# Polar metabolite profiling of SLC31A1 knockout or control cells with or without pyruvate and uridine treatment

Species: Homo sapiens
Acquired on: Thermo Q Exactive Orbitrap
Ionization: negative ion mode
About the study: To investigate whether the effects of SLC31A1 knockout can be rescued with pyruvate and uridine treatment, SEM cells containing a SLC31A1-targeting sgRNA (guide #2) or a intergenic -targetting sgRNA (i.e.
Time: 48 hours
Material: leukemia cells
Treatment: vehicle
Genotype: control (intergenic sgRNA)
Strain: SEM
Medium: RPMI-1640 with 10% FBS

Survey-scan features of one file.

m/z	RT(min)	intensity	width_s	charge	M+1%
352.981	4.29	2.5e6	56	-	-
123.999	4.32	8.8e6	28	-	-
198.014	4.32	2.0e6	6	-	-
274.980	4.34	7.7e6	96	-	-
275.980	4.34	5.0e7	101	-	-
257.959	4.34	8.3e6	26	-	-
212.984	4.34	5.9e6	93	-	-
171.988	4.34	5.7e6	94	-	-
124.987	4.34	4.0e6	71	-	-
212.018	4.34	2.5e6	49	-	-
184.023	4.34	2.2e6	28	-	-
196.979	4.37	1.8e7	102	-	-
233.982	4.37	1.4e7	92	-	-
258.000	4.37	7.5e6	96	-	-
150.002	4.37	1.6e6	10	-	-
153.993	4.39	1.1e7	13	-	-
306.967	4.39	4.2e6	10	-	-
178.987	4.39	2.2e6	18	-	-
241.974	4.39	1.6e6	7	-	-
106.996	4.41	5.3e6	6	-	-
258.027	4.43	2.1e6	19	-	-
258.096	4.44	4.3e6	4	-	-
175.486	4.44	2.2e6	21	-	-
88.107	4.44	1.8e6	12	-	-
87.997	4.46	4.3e6	13	-	-
257.866	4.46	2.4e6	4	-	-
175.982	4.46	2.3e6	10	-	-
307.129	4.46	1.6e6	22	-	-
256.974	4.48	5.4e6	76	-	-
217.987	4.49	6.5e6	91	-	-
154.996	4.49	3.9e6	38	-	-
202.987	4.49	3.3e6	31	-	-
795.942	4.49	2.2e6	7	-	-
108.003	4.49	2.0e6	12	-	-
234.970	4.49	1.6e6	12	-	-
258.004	4.51	6.8e6	49	-	-
395.051	4.51	2.3e6	9	-	-
307.015	4.51	1.8e6	15	-	-
396.022	4.51	1.8e6	19	-	-
259.978	4.51	2.3e8	103	1	13
139.989	4.51	2.6e7	105	-	-
200.018	4.51	2.5e7	99	-	-
170.995	4.51	8.0e6	99	-	-
135.986	4.51	7.3e6	106	-	-
215.995	4.51	6.2e6	91	-	-
262.983	4.51	3.5e6	9	-	-
205.974	4.51	1.8e6	6	-	-
110.991	4.54	3.1e7	31	-	-
171.015	4.54	6.4e6	97	-	-
106.996	4.54	5.6e6	7	-	-
198.002	4.54	3.9e6	25	-	-
214.987	4.54	3.9e6	65	-	-
257.945	4.56	3.5e6	61	-	-
216.979	4.56	7.2e6	96	-	-
107.991	4.56	6.9e6	56	-	-
261.995	4.56	5.0e6	41	-	-
306.967	4.56	4.1e6	7	-	-
164.018	4.56	3.7e6	93	-	-
307.000	4.56	2.0e6	9	-	-
112.987	4.56	1.9e6	9	-	-
231.990	4.59	2.5e7	98	-	-
153.993	4.59	1.0e7	4	1	18
168.984	4.59	5.7e6	102	-	-
398.966	4.61	6.0e6	71	-	-
303.975	4.61	4.3e7	102	-	-
110.991	4.61	3.0e7	6	-	-
257.874	4.61	6.2e6	19	-	-
123.986	4.61	3.4e6	44	-	-
259.984	4.63	2.8e8	101	-	-
273.976	4.64	5.1e7	100	-	-
230.990	4.64	3.8e7	96	-	-
261.980	4.64	2.1e7	99	-	-
257.963	4.64	7.1e6	47	-	-
174.002	4.64	3.4e6	81	-	-
197.977	4.64	3.3e6	6	-	-
175.982	4.64	1.9e6	9	-	-
228.008	4.64	1.6e6	10	-	-
261.214	4.66	3.1e6	100	-	-
106.996	4.66	5.4e6	15	-	-
398.960	4.66	5.4e6	28	-	-
87.996	4.66	4.3e6	7	-	-
278.983	4.66	3.4e6	28	-	-
108.003	4.66	1.9e6	15	-	-
793.943	4.69	2.3e7	68	-	-
88.107	4.69	1.7e6	13	-	-
791.946	4.71	1.2e8	75	-	-
140.982	4.71	1.7e7	65	-	-
201.021	4.71	3.3e6	38	-	-
153.988	4.71	2.1e6	6	-	-
795.941	4.71	2.1e6	9	-	-
395.036	4.73	4.9e6	9	-	-
394.882	4.73	2.6e6	18	-	-
308.991	4.73	7.6e6	93	-	-
257.872	4.73	6.4e6	15	-	-
394.760	4.73	4.4e6	19	-	-
277.992	4.75	4.0e6	27	-	-
258.019	4.75	3.5e6	16	-	-
307.023	4.75	2.8e6	56	-	-
307.015	4.75	2.0e6	22	-	-
257.967	4.76	1.8e7	105	-	-
